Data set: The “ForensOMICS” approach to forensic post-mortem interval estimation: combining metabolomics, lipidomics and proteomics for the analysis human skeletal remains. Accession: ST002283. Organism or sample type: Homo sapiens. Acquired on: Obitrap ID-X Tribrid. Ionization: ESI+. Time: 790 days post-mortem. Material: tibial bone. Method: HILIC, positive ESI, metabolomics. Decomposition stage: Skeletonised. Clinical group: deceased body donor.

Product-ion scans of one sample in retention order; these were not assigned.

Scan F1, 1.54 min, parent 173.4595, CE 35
#mass/charge	abundance
173.4613	1.000
143.0512	0.290
111.8724	0.294
60.6641	0.303
60.6440	0.326
52.9995	0.264
52.3370	0.269

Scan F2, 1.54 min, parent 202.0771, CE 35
#mass/charge	abundance
202.0771	1.000
173.4610	0.203
173.4534	0.073
173.4464	0.029
160.7676	0.031
159.5416	0.032
158.6066	0.033
137.2507	0.031
137.1283	0.031
132.3755	0.029
120.3023	0.030
119.5472	0.030
117.3453	0.030
107.6988	0.039
103.5529	0.031
70.1666	0.031
66.8344	0.032
52.9719	0.033

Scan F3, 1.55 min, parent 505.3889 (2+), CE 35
#mass/charge	abundance
974.4066	0.094
868.4034	0.085
811.5271	0.095
688.3169	0.082
635.3879	0.081
512.0693	0.080
511.3714	0.091
483.6918	0.077
476.7687	0.099
419.2413	0.089
362.2204	0.174
340.2013	0.085
322.8021	0.085
316.9518	0.079
286.9915	0.073
217.9309	0.079
189.5770	0.075
177.1115	0.261
173.4610	1.000
170.5391	0.064
167.6594	0.092
163.1567	0.073
157.7920	0.073
155.1821	0.070
155.0983	0.082
151.0042	0.066
140.2499	0.063
133.0854	0.535

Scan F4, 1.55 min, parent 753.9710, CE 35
#mass/charge	abundance
377.4126	0.429
269.9917	0.382
254.8641	0.401
211.9290	0.395
166.9441	0.369
166.0137	0.334
133.0854	0.858
127.9986	0.321
89.0592	1.000
87.0436	0.446

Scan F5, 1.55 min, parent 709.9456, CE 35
#mass/charge	abundance
664.4587	0.162
608.3956	0.229
496.2733	0.196
394.8605	0.132
357.8352	0.134
327.2075	0.153
227.0721	0.140
223.2683	0.147
220.8630	0.139
177.1127	0.218
133.0865	0.565
89.0600	1.000
87.0441	0.171

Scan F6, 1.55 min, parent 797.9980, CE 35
#mass/charge	abundance
791.2444	0.590
732.2811	0.639
520.0132	0.687
402.0502	0.710
347.3874	0.598
138.9091	0.497
133.0852	1.000
111.0601	0.401
98.9180	0.337
89.0592	0.774

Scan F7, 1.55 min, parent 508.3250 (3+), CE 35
#mass/charge	abundance
768.7067	0.305
768.6251	0.275
637.5957	0.246
513.3043	0.226
491.4291	1.000
394.7924	0.224
340.1002	0.240
323.3674	0.248
308.1928	0.198
285.8509	0.211
262.1842	0.214
252.5274	0.208
248.7486	0.205
239.1489	0.330
228.5041	0.204
185.8623	0.176
177.1115	0.546
173.4639	0.238
173.4563	0.255
173.1850	0.187
162.6941	0.192
158.3627	0.181
156.8560	0.202
133.0854	0.745

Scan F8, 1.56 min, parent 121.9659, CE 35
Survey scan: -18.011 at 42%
#mass/charge	abundance
106.9850	0.489
94.0647	1.000
93.0568	0.515
84.9674	0.587
80.0491	0.670
53.0383	0.565

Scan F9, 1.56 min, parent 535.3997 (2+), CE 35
#mass/charge	abundance
1050.6777	0.120
1049.5585	0.105
938.8145	0.109
861.7834	0.102
661.4999	0.102
584.1957	0.094
475.4228	0.112
471.7951	0.144
299.0600	0.109
292.6246	0.097
242.2206	0.092
195.4235	0.081
177.1113	0.106
173.4627	1.000
173.4535	0.232
155.8861	0.073
143.8924	0.074
134.6291	0.076
133.0855	0.267
129.6420	0.078
115.0497	0.054
114.3406	0.061
110.6496	0.054
105.9044	0.057
104.8842	0.054

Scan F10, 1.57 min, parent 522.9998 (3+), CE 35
#mass/charge	abundance
697.7401	0.188
651.2161	0.170
471.6083	0.178
347.7241	0.161
339.2150	0.163
306.2154	0.195
236.1619	0.145
231.2202	0.139
225.7254	0.157
215.1550	0.136
212.0202	0.162
186.0566	0.148
180.7391	0.123
177.1117	0.274
173.4637	1.000
173.4541	0.603
150.5076	0.116
150.2353	0.125
136.5479	0.167
133.0854	0.573

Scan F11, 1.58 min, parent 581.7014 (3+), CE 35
#mass/charge	abundance
990.3843	0.153
966.8008	0.135
754.0042	0.137
304.2463	0.118
299.3648	0.128
246.0830	0.112
231.3211	0.126
221.1375	0.130
220.1239	0.122
216.0401	0.101
173.4663	0.350
173.4567	1.000
154.8837	0.100
153.6335	0.106
145.1337	0.098

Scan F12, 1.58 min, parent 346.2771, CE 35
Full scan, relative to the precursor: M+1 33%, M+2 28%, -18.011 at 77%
#mass/charge	abundance
304.2295	1.000
228.8276	0.130
211.2711	0.128
151.8697	0.144
135.8351	0.128
133.9147	0.145
117.0726	0.361
116.0526	0.126
105.0825	0.128
100.0833	0.132
93.0362	0.963
75.0257	0.405

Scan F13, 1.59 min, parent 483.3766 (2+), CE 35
#mass/charge	abundance
796.5526	0.593
697.7357	0.539
643.4974	0.486
564.6015	0.493
504.4886	0.588
418.5923	0.511
386.3497	0.498
340.2092	0.610
283.1749	0.718
279.3011	0.473
255.9642	0.484
251.2313	0.493
249.8009	0.489
237.1703	0.539
197.0230	0.524
186.3240	0.437
177.1113	0.681
173.8983	0.370
173.4637	0.937
173.4549	1.000
170.5302	0.428
153.7958	0.447
133.0854	0.795
120.7091	0.313
120.2840	0.354
115.8804	0.313
102.8297	0.287
101.6050	0.288

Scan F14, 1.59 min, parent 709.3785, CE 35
#mass/charge	abundance
664.4612	1.000
663.4580	0.052
608.3984	0.569
607.3948	0.100
552.3356	0.462
551.3320	0.143
496.2727	0.802
495.2694	0.407
440.2098	0.377
439.2065	0.252
384.1472	0.213
383.1437	0.227
328.0834	0.089
327.0799	0.138

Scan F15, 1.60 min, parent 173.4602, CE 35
#mass/charge	abundance
173.4582	1.000
154.5829	0.266
120.3254	0.317
97.5245	0.255
56.8386	0.253
54.3181	0.236

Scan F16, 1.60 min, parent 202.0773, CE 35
#mass/charge	abundance
202.0771	1.000
184.6306	0.029
179.0772	0.031
173.4642	0.260
173.4545	0.215
148.3255	0.035
115.1737	0.032
101.1446	0.033
87.8191	0.032
79.4581	0.039
75.6645	0.035
63.8737	0.035
55.9378	0.035
54.7940	0.030
54.3938	0.032

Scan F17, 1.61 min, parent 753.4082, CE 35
#mass/charge	abundance
753.4071	0.079
712.3811	1.000
711.3779	0.075
696.3500	0.182

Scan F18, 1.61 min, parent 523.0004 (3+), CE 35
#mass/charge	abundance
1038.2439	0.438
786.2360	0.433
653.2742	0.432
486.4695	0.438
477.1396	0.413
356.4655	0.424
313.2075	0.368
256.2612	0.410
221.1376	0.519
192.2349	0.429
181.7346	0.336
177.1113	0.565
173.4644	0.428
173.4571	0.539
168.8306	0.327
149.8320	0.327
147.6132	0.333
147.3726	0.543
147.3645	0.429
147.3543	0.697
147.3447	0.604
147.3364	0.397
147.3279	0.373
142.8744	0.339
141.6972	0.314
138.3152	0.363
136.4126	0.319
133.0857	1.000

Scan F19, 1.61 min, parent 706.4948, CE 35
#mass/charge	abundance
678.7130	0.052
663.4579	1.000
642.7709	0.052
611.3427	0.057
607.3949	0.485
551.3315	0.466
495.2693	0.961
468.3505	0.045
439.2065	0.607
416.0518	0.048
383.1438	0.427
327.0798	0.232
313.0856	0.045
193.8175	0.047
107.8450	0.044

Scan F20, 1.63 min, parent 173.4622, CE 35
#mass/charge	abundance
173.4654	1.000
130.4098	0.197
115.6752	0.185
114.9046	0.208
109.5558	0.211
74.9582	0.162
71.6094	0.180
56.2539	0.187
56.0970	0.173
54.4704	0.194

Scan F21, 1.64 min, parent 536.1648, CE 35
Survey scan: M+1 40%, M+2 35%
#mass/charge	abundance
503.1068	0.190
415.0362	0.226
359.0280	0.110
344.9760	0.214
299.0608	1.000
283.0296	0.074
281.0503	0.212
239.0941	0.076
225.0422	0.051
167.0547	0.236
149.0443	0.205
91.0569	0.105
89.0592	0.048
73.0464	0.079

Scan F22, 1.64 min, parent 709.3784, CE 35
#mass/charge	abundance
664.4612	1.000
663.4578	0.063
608.3985	0.547
607.3945	0.099
552.3355	0.332
551.3315	0.125
496.2729	0.618
495.2695	0.267
440.2098	0.252
439.2065	0.195
384.1470	0.137
383.1439	0.149
328.0832	0.058
327.0800	0.099

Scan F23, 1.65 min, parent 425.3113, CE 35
#mass/charge	abundance
365.1929	1.000
240.1143	0.386
117.0904	0.365
98.0738	0.341

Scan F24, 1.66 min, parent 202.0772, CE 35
#mass/charge	abundance
202.0771	1.000
192.8716	0.039
155.9564	0.034
143.8138	0.033
121.0373	0.033

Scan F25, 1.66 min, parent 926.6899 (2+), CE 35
#mass/charge	abundance
885.9325	0.065
836.7745	0.071
815.8931	0.061
577.5734	0.062
399.4713	0.067
347.0997	0.083
323.8767	0.062
289.2415	0.055
219.4621	0.059
173.4594	1.000
172.9291	0.051
153.2292	0.046

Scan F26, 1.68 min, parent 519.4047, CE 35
#mass/charge	abundance
492.0723	0.260
484.3700	0.787
484.3302	0.302
474.3126	0.553
468.9159	0.277
437.2413	0.282
382.3031	0.771
362.1902	0.500
314.2763	0.398
306.1061	0.264
299.0142	0.351
227.1273	0.573
204.8685	0.275
159.0645	1.000
133.0855	0.368
107.0890	0.268
89.0593	0.832
87.0435	0.485
85.1009	0.384
83.0852	0.421
73.0280	0.371
71.0853	0.505

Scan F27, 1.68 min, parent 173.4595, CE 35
#mass/charge	abundance
131.0850	1.000
91.0538	0.743
52.9277	0.458

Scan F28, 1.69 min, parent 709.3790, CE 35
#mass/charge	abundance
664.4612	1.000
663.4593	0.054
608.3983	0.501
607.3947	0.087
552.3349	0.351
551.3315	0.162
496.2728	0.787
495.2691	0.369
440.2098	0.381
439.2060	0.252
384.1467	0.218
383.1437	0.202
328.0831	0.101
327.0802	0.097
89.0600	0.055

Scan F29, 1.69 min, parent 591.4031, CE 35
#mass/charge	abundance
464.6958	0.154
400.5753	0.135
173.4633	1.000
173.4538	0.387
155.2541	0.131
121.0387	0.145
97.7782	0.150
84.8412	0.119

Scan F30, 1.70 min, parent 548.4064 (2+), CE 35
#mass/charge	abundance
1078.7809	0.332
993.7486	0.251
992.7438	0.653
738.4366	0.176
531.5049	0.228
452.4170	0.180
449.4582	0.192
388.1583	0.165
286.0954	0.153
282.2770	0.197
264.2679	0.198
227.2105	0.167
221.1376	0.360
219.1219	0.197
211.1880	0.568
210.1848	1.000
178.4762	0.156
177.1118	0.177
173.4589	0.556
151.7203	0.134
151.0970	0.153
139.0306	0.122
133.2257	0.118
133.0853	0.740
131.0696	0.183
126.2792	0.114
117.0902	0.231
112.0311	0.134

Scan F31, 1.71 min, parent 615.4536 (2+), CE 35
#mass/charge	abundance
617.4616	1.000
337.2346	0.046
173.4647	0.044
173.4551	0.057

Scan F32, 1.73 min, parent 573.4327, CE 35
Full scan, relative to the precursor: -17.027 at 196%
#mass/charge	abundance
557.4563	1.000
539.4434	0.563
467.8513	0.498
378.3972	0.438
238.2164	0.631
145.1478	0.407
95.0854	0.451
83.0851	0.426

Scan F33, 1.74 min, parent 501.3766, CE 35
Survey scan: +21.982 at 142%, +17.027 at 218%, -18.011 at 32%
#mass/charge	abundance
501.3754	1.000
427.9646	0.048
337.0118	0.035
204.0869	0.036
201.1025	0.029
124.8980	0.034
116.8577	0.036
114.0811	0.035

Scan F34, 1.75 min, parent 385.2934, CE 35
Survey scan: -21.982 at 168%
#mass/charge	abundance
385.2923	1.000
380.8756	0.023
324.3255	0.033
170.1273	0.021
156.8720	0.023
146.0075	0.022
141.0932	0.025
113.9389	0.020
113.0318	0.020
112.1213	0.021

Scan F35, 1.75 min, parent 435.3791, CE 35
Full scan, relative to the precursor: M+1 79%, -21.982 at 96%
#mass/charge	abundance
334.7099	0.530
304.2483	0.460
261.1365	0.443
138.9474	0.573
133.0858	0.824
89.0594	1.000

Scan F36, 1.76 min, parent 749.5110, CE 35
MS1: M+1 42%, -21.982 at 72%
#mass/charge	abundance
719.6116	0.921
665.8365	0.938
616.8779	1.000
518.1012	0.953
159.8005	0.720
121.0853	0.591
117.0044	0.597
89.0592	0.986

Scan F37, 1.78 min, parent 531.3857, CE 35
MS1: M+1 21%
#mass/charge	abundance
531.3852	1.000
286.2144	0.012
281.1999	0.009
189.1115	0.014
149.0958	0.016
134.1037	0.018
133.1004	0.036
128.0732	0.009

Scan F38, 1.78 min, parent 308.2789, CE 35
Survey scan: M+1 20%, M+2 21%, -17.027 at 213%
#mass/charge	abundance
299.2431	0.430
265.2505	0.415
258.7607	0.358
245.9271	0.423
109.1005	0.667
106.9944	0.369
101.0592	0.632
97.1009	0.578
95.0851	0.956
93.0694	0.570
83.0851	0.389
81.0695	1.000
69.0696	0.690
67.0540	0.491
63.0936	0.434
59.0490	0.627

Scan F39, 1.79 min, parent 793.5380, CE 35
#mass/charge	abundance
787.6681	0.994
680.5406	1.000
635.8893	0.949
177.1117	0.902

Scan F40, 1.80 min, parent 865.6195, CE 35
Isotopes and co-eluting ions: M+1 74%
#mass/charge	abundance
865.6190	1.000
173.4635	0.039
173.4536	0.019
133.0853	0.008
105.0693	0.011
96.1823	0.017
96.1784	0.011

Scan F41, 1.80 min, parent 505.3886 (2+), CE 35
#mass/charge	abundance
816.6363	0.071
679.4097	0.072
652.4092	0.073
635.3817	0.111
608.3830	0.102
591.3562	0.143
564.3565	0.080
547.3304	0.195
503.3053	0.131
496.8751	0.090
459.2792	0.073
385.3675	0.059
362.7229	0.062
362.2216	0.468
353.2162	0.063
341.3413	0.085
309.1897	0.071
265.1639	0.078
243.1508	0.128
221.1377	0.360
199.1249	0.178
177.1117	0.509
173.4650	0.055
173.4555	0.079
155.0986	0.060
133.0855	1.000
117.0906	0.074
102.0672	0.094

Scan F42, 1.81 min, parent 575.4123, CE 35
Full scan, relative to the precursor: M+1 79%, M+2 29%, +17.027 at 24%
#mass/charge	abundance
575.4117	1.000
557.4547	0.018
507.8803	0.015
479.2957	0.032
364.9060	0.016
336.3260	0.013
280.0831	0.014
200.7877	0.013
181.9125	0.015
121.1009	0.015
96.0586	0.014
92.0828	0.017
76.9508	0.014

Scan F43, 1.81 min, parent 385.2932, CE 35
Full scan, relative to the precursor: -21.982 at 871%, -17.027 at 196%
#mass/charge	abundance
385.2924	1.000
362.8293	0.201
361.9068	0.183
324.3250	0.599
93.0694	0.237

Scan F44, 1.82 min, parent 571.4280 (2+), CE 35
#mass/charge	abundance
948.7134	0.076
904.6850	0.068
784.4870	0.085
767.4586	0.066
740.4614	0.080
723.4352	0.067
696.4344	0.082
679.4080	0.098
652.4088	0.090
635.3818	0.109
591.3569	0.070
563.4147	0.089
562.9136	0.109
554.4331	0.074
436.7739	0.083
428.7622	0.080
428.2605	0.162
353.2162	0.065
341.3412	0.101
309.1901	0.065
283.1743	0.068
265.1639	0.069
243.1507	0.084
221.1379	0.312
199.1248	0.131
177.1118	0.482
133.0856	1.000
117.0907	0.113

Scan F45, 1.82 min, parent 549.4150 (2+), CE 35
#mass/charge	abundance
904.6926	0.070
860.6633	0.064
740.4628	0.075
723.4353	0.068
696.4361	0.096
652.4103	0.070
635.3833	0.118
608.3834	0.063
591.3571	0.121
547.3320	0.067
541.4017	0.056
540.9014	0.080
503.3051	0.056
414.7613	0.098
406.7501	0.087
406.2482	0.173
353.2162	0.063
341.3409	0.095
309.1902	0.063
265.1636	0.083
243.1506	0.095
221.1377	0.292
199.1246	0.157
177.1115	0.401
173.4626	0.058
134.0887	0.061
133.0854	1.000
117.0905	0.108

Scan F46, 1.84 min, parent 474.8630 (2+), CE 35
#mass/charge	abundance
651.2121	0.190
564.0259	0.157
547.3322	0.187
517.5641	0.168
421.0194	0.150
377.3260	0.204
323.8758	0.158
298.1614	0.157
290.4828	0.180
275.2557	0.191
221.4051	0.126
221.1381	0.232
199.1245	0.285
197.9992	0.123
195.1210	0.189
177.1117	0.641
175.0957	0.335
173.4604	0.518
155.9659	0.126
151.5537	0.115
142.2997	0.132
133.0854	1.000
118.8828	0.103
117.9137	0.103
116.5208	0.113
102.8916	0.084
97.6489	0.110
96.4240	0.083

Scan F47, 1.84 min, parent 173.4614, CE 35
#mass/charge	abundance
135.9888	0.351
129.8816	0.253
83.0920	0.275
59.0489	1.000
57.0697	0.480
51.0498	0.274

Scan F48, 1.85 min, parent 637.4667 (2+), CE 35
#mass/charge	abundance
1080.7937	0.111
1037.7693	0.092
1036.7711	0.135
993.7477	0.101
992.7421	0.105
872.5403	0.092
828.5126	0.122
784.4893	0.107
740.4626	0.086
696.4351	0.085
637.4677	0.091
629.4564	0.124
628.9539	0.129
397.2424	0.099
385.3673	0.120
353.2170	0.107
341.3413	0.145
309.1901	0.123
265.1639	0.096
243.1510	0.120
229.6509	0.087
221.1379	0.378
199.1248	0.182
177.1116	0.602
175.0958	0.092
173.4580	0.207
133.0854	1.000
117.0906	0.165

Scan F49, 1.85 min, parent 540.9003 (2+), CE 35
#mass/charge	abundance
929.5551	0.144
908.3433	0.120
906.1938	0.133
635.3849	0.152
523.4219	0.190
523.3826	0.157
467.2978	0.112
432.9743	0.100
406.2488	0.164
361.8263	0.105
327.2012	0.203
309.1904	0.115
241.2157	0.334
232.4619	0.096
221.1379	0.379
199.1246	0.189
192.9655	0.106
177.1116	0.430
173.4652	0.142
173.4558	0.382
134.6424	0.106
133.0854	1.000
132.5024	0.076
130.3780	0.078
119.0303	0.070
117.0907	0.087

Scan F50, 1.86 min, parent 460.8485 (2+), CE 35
#mass/charge	abundance
364.3131	0.380
360.6504	0.236
303.7703	0.154
267.2314	0.172
241.4712	0.176
221.1378	0.268
193.2911	0.135
177.1115	0.452
173.4653	0.502
173.4558	1.000
169.2719	0.135
169.0507	0.117
146.9022	0.124
146.1879	0.120
144.1368	0.136
140.2815	0.119
133.0855	0.948
131.1518	0.114
122.4004	0.122
98.5662	0.092
94.9341	0.087

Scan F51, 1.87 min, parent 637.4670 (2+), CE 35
#mass/charge	abundance
1127.8357	0.082
1083.8025	0.151
1082.8003	0.075
1039.7791	0.142
995.7498	0.092
874.5443	0.087
830.5191	0.083
786.4919	0.096
742.4708	0.111
638.9692	0.197
630.9605	0.092
630.4593	0.266
495.8032	0.083
386.3708	0.072
385.3664	0.081
342.3445	0.112
341.3413	0.095
222.1405	0.172
221.6398	0.079
221.1380	0.182
199.6263	0.081
199.1244	0.072
178.1149	0.177
177.1115	0.406
173.4580	0.182
134.0887	0.311
133.0854	1.000
117.0904	0.122
